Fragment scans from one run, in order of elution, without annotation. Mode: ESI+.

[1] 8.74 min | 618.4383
(618.433 : 100) / (543.399 : 23) / (160.052 : 21) / (192.081 : 17) / (339.127 : 12) / (352.134 : 10) / (340.129 : 9) / (586.405 : 9) / (544.404 : 7) / (320.118 : 7) / (540.003 : 6) / (193.079 : 5) / (205.123 : 4) / (189.098 : 4) / (545.402 : 4) / (185.098 : 4) / (277.101 : 3) / (542.422 : 3) / (276.115 : 3) / (558.024 : 3) / (587.413 : 3) / (223.098 : 3)

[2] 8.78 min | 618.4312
(618.428 : 100) / (543.391 : 30) / (192.077 : 19) / (160.058 : 17) / (339.124 : 17) / (341.316 : 12) / (335.263 : 11) / (261.230 : 10) / (149.130 : 9) / (276.102 : 9) / (544.404 : 8) / (586.409 : 8) / (352.127 : 8) / (161.154 : 7) / (587.398 : 7) / (601.523 : 7) / (340.139 : 6) / (540.029 : 6) / (213.128 : 6) / (477.990 : 5) / (201.103 : 5) / (336.254 : 4)

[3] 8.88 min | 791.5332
(791.526 : 100) / (535.278 : 18) / (124.084 : 17) / (511.292 : 14) / (789.550 : 9) / (615.491 : 8) / (101.072 : 7) / (123.085 : 5) / (564.524 : 5) / (529.292 : 5) / (787.596 : 5)

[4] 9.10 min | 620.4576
(192.123 : 100) / (160.090 : 42) / (540.143 : 31) / (394.065 : 30) / (165.131 : 22) / (456.095 : 21) / (476.097 : 21) / (354.056 : 16) / (617.588 : 15) / (193.131 : 13) / (478.106 : 12) / (558.136 : 10)

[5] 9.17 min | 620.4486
(192.215 : 100) / (160.164 : 57) / (193.215 : 21) / (165.210 : 8)

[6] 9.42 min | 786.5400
(124.086 : 100) / (495.265 : 49) / (551.326 : 36) / (123.092 : 24) / (607.390 : 19) / (496.274 : 16) / (439.210 : 14) / (552.331 : 11) / (608.392 : 10) / (125.085 : 7) / (383.135 : 7) / (184.076 : 7) / (126.085 : 6) / (384.142 : 5) / (497.277 : 5) / (663.441 : 4) / (440.212 : 4)

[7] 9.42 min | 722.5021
(495.265 : 100) / (551.328 : 63) / (496.267 : 47) / (607.387 : 38) / (439.205 : 37) / (685.434 : 34) / (552.329 : 23) / (383.139 : 18) / (608.396 : 13) / (497.277 : 9) / (440.204 : 9) / (686.441 : 8) / (553.333 : 7) / (664.444 : 5) / (663.446 : 4) / (609.395 : 4) / (384.148 : 4) / (147.117 : 3)

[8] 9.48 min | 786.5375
(124.087 : 100) / (495.271 : 17) / (125.087 : 13) / (551.332 : 12) / (184.076 : 11) / (123.091 : 9) / (784.591 : 5) / (101.068 : 5) / (185.076 : 5) / (129.109 : 4) / (102.128 : 4) / (371.236 : 4) / (439.195 : 4)

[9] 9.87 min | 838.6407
(838.640 : 100) / (222.060 : 6) / (124.088 : 3) / (102.128 : 2) / (150.125 : 2) / (815.676 : 2) / (95.084 : 2) / (836.636 : 1) / (676.589 : 1) / (500.333 : 1) / (510.297 : 1) / (615.498 : 1) / (658.581 : 1) / (802.611 : 1) / (601.518 : 1) / (820.621 : 1)

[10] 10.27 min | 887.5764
(607.252 : 100) / (593.265 : 98) / (608.246 : 85) / (827.538 : 74) / (885.551 : 67) / (548.235 : 59) / (575.258 : 58) / (547.234 : 55) / (609.264 : 51) / (531.236 : 37) / (828.529 : 35) / (461.221 : 33) / (533.252 : 33) / (859.561 : 32) / (473.235 : 31) / (606.246 : 31) / (825.536 : 30) / (857.534 : 29) / (534.254 : 28) / (615.494 : 25) / (551.212 : 24) / (693.355 : 24)

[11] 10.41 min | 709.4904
(575.497 : 100) / (597.478 : 59) / (576.503 : 46) / (598.474 : 38) / (134.979 : 28) / (599.488 : 13) / (453.232 : 13) / (429.229 : 13) / (263.234 : 10) / (615.484 : 9) / (430.250 : 8) / (107.082 : 8) / (611.465 : 8) / (471.237 : 7) / (616.492 : 7) / (137.131 : 7) / (121.100 : 6) / (447.232 : 6) / (577.521 : 5) / (123.119 : 5) / (707.559 : 5) / (551.318 : 5)

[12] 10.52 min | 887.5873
(575.266 : 100) / (515.244 : 61) / (885.556 : 34) / (473.235 : 31) / (576.270 : 31) / (459.220 : 30) / (516.249 : 23) / (487.249 : 20) / (547.264 : 17) / (577.269 : 12) / (474.238 : 12) / (488.255 : 9) / (460.223 : 9) / (607.261 : 5) / (461.234 : 5) / (543.238 : 5) / (531.245 : 5) / (548.262 : 5) / (825.537 : 4) / (503.243 : 4) / (517.248 : 4) / (609.264 : 3)

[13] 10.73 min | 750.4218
(709.378 : 100) / (710.381 : 50) / (711.377 : 47) / (712.374 : 16) / (693.342 : 10) / (695.344 : 4) / (653.318 : 3)

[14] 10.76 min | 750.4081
(709.381 : 100) / (710.387 : 58) / (711.380 : 47) / (712.383 : 20) / (333.067 : 7) / (693.353 : 6) / (695.357 : 5) / (694.364 : 5) / (653.326 : 3)

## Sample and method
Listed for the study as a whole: Solanum lycopersicum, Capsicum annuum, Solanum umbelliferum
Mass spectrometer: micrOTOF-Q II
Preparation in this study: Tissue extracted in 2:2:1 ethyl acetate:methanol:water with bead beating, dried, resuspended in 9:1 methanol:water; Agilent 1290 UHPLC, C18 Kinetex column, Bruker QTOF ESI positive, DDA.
Extract: ethyl acetate:methanol:water 2:2:1
Material: stem
Title: 3D Nightshades MTQ
